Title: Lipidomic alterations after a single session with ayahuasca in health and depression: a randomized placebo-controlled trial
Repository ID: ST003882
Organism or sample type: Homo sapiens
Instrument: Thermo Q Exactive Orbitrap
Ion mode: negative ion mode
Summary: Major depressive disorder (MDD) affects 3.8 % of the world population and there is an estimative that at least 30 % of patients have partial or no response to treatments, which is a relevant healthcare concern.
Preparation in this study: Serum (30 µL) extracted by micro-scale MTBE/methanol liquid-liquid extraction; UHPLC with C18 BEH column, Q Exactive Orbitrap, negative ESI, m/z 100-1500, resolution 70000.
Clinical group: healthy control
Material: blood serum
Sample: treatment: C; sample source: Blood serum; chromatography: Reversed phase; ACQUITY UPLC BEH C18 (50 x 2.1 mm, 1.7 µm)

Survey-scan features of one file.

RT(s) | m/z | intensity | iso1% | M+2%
208 | 189.007 | 1.8e5 | - | -
208 | 224.993 | 1.7e5 | - | -
208 | 302.999 | 1.6e5 | - | -
208 | 203.983 | 1.4e5 | - | -
208 | 380.005 | 1.3e5 | - | -
208 | 315.916 | 1.0e5 | - | -
208 | 353.929 | 8.2e4 | - | -
208 | 472.917 | 8.0e4 | - | -
208 | 345.155 | 7.6e4 | - | -
208 | 178.951 | 6.9e4 | - | -
208 | 136.017 | 6.7e4 | - | -
208 | 285.033 | 5.8e4 | - | -
208 | 412.950 | 1.1e5 | - | -
208 | 188.972 | 1.0e5 | - | -
208 | 427.002 | 7.4e4 | - | -
208 | 309.032 | 7.0e4 | - | -
208 | 280.236 | 6.2e4 | - | -
209 | 538.998 | 2.5e5 | - | -
209 | 532.981 | 2.3e5 | - | -
209 | 424.856 | 1.5e5 | - | -
209 | 169.017 | 7.9e4 | - | -
209 | 229.144 | 7.8e4 | - | -
209 | 220.011 | 7.6e4 | - | -
209 | 154.014 | 7.2e4 | - | -
209 | 283.191 | 6.8e4 | - | -
209 | 381.034 | 6.8e4 | - | -
209 | 361.186 | 6.6e4 | - | -
209 | 127.897 | 6.3e4 | - | -
209 | 182.989 | 5.9e4 | - | -
210 | 314.916 | 3.3e5 | - | -
210 | 217.089 | 2.0e5 | - | -
210 | 289.909 | 1.4e5 | - | -
210 | 201.036 | 1.4e5 | - | -
210 | 457.998 | 1.3e5 | - | -
210 | 188.011 | 1.2e5 | - | -
210 | 157.994 | 8.2e4 | - | -
210 | 279.039 | 7.4e4 | - | -
210 | 387.202 | 7.4e4 | - | -
210 | 189.979 | 7.3e4 | - | -
210 | 418.955 | 7.2e4 | - | -
210 | 301.129 | 6.9e4 | - | -
210 | 217.024 | 6.8e4 | - | -
210 | 492.962 | 6.4e4 | - | -
211 | 428.915 | 1.6e5 | - | -
211 | 218.043 | 7.4e4 | - | -
211 | 253.144 | 7.1e4 | - | -
211 | 264.946 | 1.9e5 | - | -
211 | 365.889 | 1.8e5 | - | -
211 | 270.899 | 1.3e5 | - | -
211 | 146.971 | 9.6e4 | - | -
211 | 183.005 | 7.5e4 | - | -
212 | 336.894 | 1.4e5 | - | -
212 | 361.260 | 1.3e5 | - | -
212 | 442.980 | 1.2e5 | - | -
212 | 510.918 | 7.9e4 | - | -
212 | 318.037 | 7.3e4 | - | -
212 | 259.119 | 6.9e4 | - | -
213 | 366.886 | 3.1e5 | 23 | -
213 | 295.920 | 2.2e5 | - | -
213 | 452.294 | 9.4e4 | - | -
213 | 301.078 | 8.2e4 | - | -
213 | 254.907 | 8.1e4 | - | -
213 | 327.254 | 7.1e4 | - | -
213 | 519.280 | 6.8e4 | - | -
213 | 339.290 | 6.6e4 | - | -
214 | 146.960 | 1.1e5 | - | -
214 | 140.913 | 1.1e5 | - | -
214 | 225.113 | 9.1e4 | - | -
215 | 243.196 | 7.2e4 | - | -
215 | 114.936 | 6.0e4 | - | -
216 | 256.919 | 1.5e5 | - | -
216 | 347.878 | 1.0e5 | - | -
216 | 141.063 | 9.5e4 | - | -
216 | 217.108 | 9.3e4 | - | -
216 | 240.945 | 7.9e4 | - | -
216 | 258.916 | 6.0e4 | - | -
216 | 141.012 | 2.5e5 | - | -
216 | 146.960 | 1.1e5 | - | -
216 | 280.237 | 7.1e4 | - | -
217 | 414.873 | 7.9e4 | - | -
217 | 136.017 | 6.6e4 | - | -
217 | 175.098 | 6.1e4 | - | -
218 | 268.901 | 2.6e5 | - | -
218 | 307.993 | 2.5e5 | - | -
218 | 217.086 | 1.1e5 | - | -
218 | 255.124 | 6.1e4 | - | -
219 | 209.934 | 2.2e5 | - | -
219 | 467.312 | 2.1e5 | - | -
219 | 201.016 | 1.1e5 | - | -
219 | 227.092 | 6.6e4 | - | -
219 | 436.859 | 5.9e4 | - | -
219 | 223.798 | 9.4e4 | - | -
219 | 142.910 | 9.3e4 | - | -
219 | 358.951 | 7.8e4 | - | -
219 | 136.936 | 6.3e4 | - | -
220 | 568.948 | 6.8e4 | - | -
221 | 155.108 | 8.3e4 | - | -
221 | 216.921 | 7.4e4 | - | -
221 | 173.045 | 7.1e4 | - | -
222 | 146.960 | 1.0e5 | - | -
222 | 163.040 | 9.1e4 | - | -
222 | 376.944 | 8.5e4 | - | -
222 | 231.087 | 7.7e4 | - | -
222 | 512.839 | 9.2e4 | - | -
222 | 353.929 | 6.4e4 | - | -
223 | 401.218 | 7.4e4 | - | -
223 | 141.056 | 6.2e4 | - | -
223 | 431.835 | 5.9e4 | - | -
225 | 543.298 | 1.9e5 | - | -
225 | 534.821 | 6.1e4 | - | -
225 | 448.846 | 9.6e4 | - | -
225 | 212.928 | 6.8e4 | - | -
225 | 173.104 | 6.6e4 | - | -
225 | 452.873 | 6.4e4 | - | -
226 | 172.950 | 7.4e4 | - | -
226 | 113.024 | 6.9e4 | - | -
227 | 146.960 | 1.0e5 | - | -
227 | 182.989 | 8.7e4 | - | -
227 | 274.879 | 8.1e4 | - | -
227 | 544.300 | 7.9e4 | - | -
227 | 251.148 | 6.7e4 | - | -
227 | 335.896 | 6.1e4 | - | -
228 | 283.155 | 7.0e4 | - | -
228 | 167.071 | 6.5e4 | - | -
228 | 169.017 | 6.5e4 | - | -
228 | 259.119 | 5.8e4 | - | -
228 | 145.087 | 8.4e4 | - | -
228 | 171.066 | 7.0e4 | - | -
228 | 257.103 | 6.8e4 | - | -
228 | 396.876 | 6.4e4 | - | -
228 | 139.077 | 6.4e4 | - | -
229 | 141.011 | 2.4e5 | - | -
229 | 348.876 | 2.2e5 | - | -
229 | 418.955 | 7.8e4 | - | -
229 | 334.993 | 7.4e4 | - | -
229 | 116.080 | 6.2e4 | - | -
229 | 240.945 | 5.8e4 | - | -
230 | 387.203 | 9.3e4 | - | -
230 | 214.833 | 7.2e4 | - | -
230 | 167.935 | 6.1e4 | - | -
230 | 125.900 | 1.3e5 | - | -
230 | 230.935 | 6.4e4 | - | -
230 | 471.883 | 6.0e4 | - | -
231 | 221.800 | 7.5e4 | - | -
231 | 147.970 | 7.1e4 | - | -
231 | 470.828 | 6.5e4 | - | -
231 | 345.155 | 5.9e4 | - | -
231 | 283.191 | 5.8e4 | - | -
232 | 217.090 | 1.4e5 | - | -
232 | 375.166 | 6.6e4 | - | -
232 | 280.236 | 6.0e4 | - | -
233 | 139.023 | 8.6e4 | - | -
233 | 127.076 | 7.5e4 | - | -
233 | 436.858 | 6.9e4 | - | -
233 | 136.936 | 6.4e4 | - | -
233 | 472.917 | 6.2e4 | - | -
233 | 229.144 | 7.3e4 | - | -
234 | 229.108 | 6.5e4 | - | -
234 | 137.061 | 6.2e4 | - | -
236 | 149.061 | 7.2e4 | - | -
236 | 201.016 | 6.3e4 | - | -
236 | 172.106 | 6.2e4 | - | -
236 | 298.247 | 6.3e4 | - | -
237 | 433.955 | 1.9e5 | - | -
237 | 165.056 | 6.4e4 | - | -
237 | 154.015 | 6.0e4 | - | -
238 | 413.221 | 1.3e5 | - | -
238 | 257.239 | 1.0e5 | - | -
238 | 376.891 | 8.1e4 | - | -
238 | 146.918 | 7.6e4 | - | -
238 | 169.123 | 7.0e4 | - | -
238 | 381.337 | 6.2e4 | - | -
239 | 255.124 | 8.0e4 | - | -
239 | 376.944 | 7.7e4 | - | -
239 | 127.897 | 6.5e4 | - | -
239 | 568.948 | 6.0e4 | - | -
239 | 334.897 | 2.9e5 | - | -
240 | 351.221 | 2.7e5 | - | -
240 | 337.236 | 2.5e5 | - | -
240 | 146.972 | 1.4e5 | - | -
240 | 125.900 | 1.3e5 | - | -
240 | 286.951 | 9.2e4 | - | -
240 | 254.907 | 7.5e4 | - | -
240 | 367.886 | 7.2e4 | - | -
240 | 540.321 | 6.4e4 | - | -
240 | 275.971 | 5.8e4 | - | -
241 | 257.103 | 7.3e4 | - | -
241 | 444.262 | 6.8e4 | - | -
241 | 249.150 | 5.8e4 | - | -
242 | 253.217 | 2.5e5 | - | -
242 | 280.236 | 1.0e5 | - | -
242 | 116.080 | 6.3e4 | - | -
242 | 240.945 | 6.0e4 | - | -
242 | 436.858 | 7.6e4 | - | -
242 | 127.076 | 7.4e4 | - | -
242 | 216.986 | 6.4e4 | - | -
243 | 194.940 | 6.7e4 | - | -
244 | 300.912 | 6.6e4 | - | -
244 | 550.840 | 6.5e4 | - | -
244 | 294.179 | 5.9e4 | - | -
